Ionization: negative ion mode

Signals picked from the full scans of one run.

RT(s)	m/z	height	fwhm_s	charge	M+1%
249	142.900	1.5e1	15	-	-
250	250.950	2.7e1	10	-	-
251	140.902	1.9e1	72	-	-
252	306.789	2.2e1	15	-	-
254	736.051	2.2e2	4	-	-
254	733.051	1.5e2	4	-	-
255	593.154	1.1e4	4	-	-
255	594.166	2.4e3	4	-	-
255	695.086	4.2e2	4	-	-
255	741.081	3.8e2	6	-	-
255	739.053	3.1e2	4	-	-
255	737.047	2.3e2	6	-	-
255	595.907	8.2e1	7	-	-
257	247.941	1.6e1	33	-	-
258	161.894	3.3e1	9	-	-
259	137.011	2.0e1	31	-	-
259	308.785	1.7e1	7	-	-
259	303.786	1.6e1	5	-	-
259	142.901	1.5e1	6	-	-
260	739.217	8.1e1	4	-	-
263	433.219	3.3e1	9	-	-
265	306.793	1.7e1	11	-	-
266	248.941	2.7e1	10	-	-
267	246.939	2.4e1	32	-	-
269	477.070	2.6e2	3	-	-
275	577.160	1.7e4	3	-	-
275	578.171	3.8e3	3	1	30
275	725.088	6.0e2	6	-	-
275	679.091	5.2e2	3	-	-
275	721.055	3.4e2	4	-	-
275	720.056	3.2e2	4	-	-
275	722.060	3.1e2	3	-	-
275	727.092	2.4e2	3	-	-
275	681.091	2.3e2	3	-	-
275	677.088	2.2e2	4	-	-
275	719.064	1.9e2	3	-	-
275	676.086	1.8e2	3	-	-
275	724.060	1.3e2	3	-	-
275	781.009	9.6e1	6	-	-
275	682.086	7.3e1	5	-	-
275	825.990	3.8e1	4	-	-
275	747.057	1.8e1	6	-	-
279	250.946	3.5e1	15	-	-
281	161.896	4.2e1	33	-	-
281	248.945	3.9e1	13	-	-
286	102.948	1.6e1	10	-	-
287	506.146	3.0e1	7	-	-
289	137.010	2.1e1	54	-	-
291	505.143	1.3e2	4	-	-
291	737.085	7.3e1	7	-	-
292	223.059	9.6e2	6	-	-
292	339.075	3.4e2	4	-	-
292	224.068	2.2e2	4	-	-
292	441.004	1.4e2	3	-	-
292	442.997	7.6e1	3	-	-
292	804.043	3.5e1	5	-	-
292	164.052	3.2e1	4	-	-
293	250.949	2.8e1	14	-	-
294	246.941	2.4e1	9	-	-
294	115.922	1.7e1	8	-	-
296	248.941	2.7e1	8	-	-
297	223.063	3.5e2	4	-	-
297	133.016	1.0e2	6	-	-
297	164.897	4.9e1	54	-	-
297	397.002	2.8e1	4	-	-
297	115.006	2.5e1	5	-	-
298	190.888	2.1e1	17	-	-
298	144.899	2.1e1	23	-	-
299	162.895	9.9e1	463	-	-
299	160.894	7.2e1	384	-	-
299	140.901	2.6e1	27	-	-
299	142.898	1.9e1	6	-	-
299	145.902	1.7e1	31	-	-
301	306.786	1.8e1	18	-	-
304	505.143	6.2e1	4	-	-
304	248.945	3.0e1	7	-	-
304	148.905	2.0e1	12	-	-
306	302.797	2.5e1	8	-	-
306	142.900	1.9e1	7	-	-
307	116.930	2.7e1	28	-	-
308	307.792	1.9e1	7	-	-
310	144.898	2.5e1	11	-	-
316	148.901	2.0e1	12	-	-
317	146.900	4.3e1	54	-	-
318	389.038	5.7e1	7	-	-
318	250.947	2.8e1	10	-	-
318	304.786	2.2e1	12	-	-
325	140.901	2.1e1	43	-	-
329	145.897	1.6e1	13	-	-
330	305.792	1.9e1	13	-	-
331	304.790	2.4e1	22	-	-
332	250.946	2.6e1	12	-	-
333	164.900	4.7e1	9	-	-
334	403.050	4.0e2	4	-	-
335	161.896	4.9e1	172	-	-
336	248.946	2.5e1	10	-	-
339	250.947	2.4e1	43	-	-
339	190.890	1.7e1	8	-	-
342	308.786	1.9e1	16	-	-
343	663.278	9.7e1	5	1	36
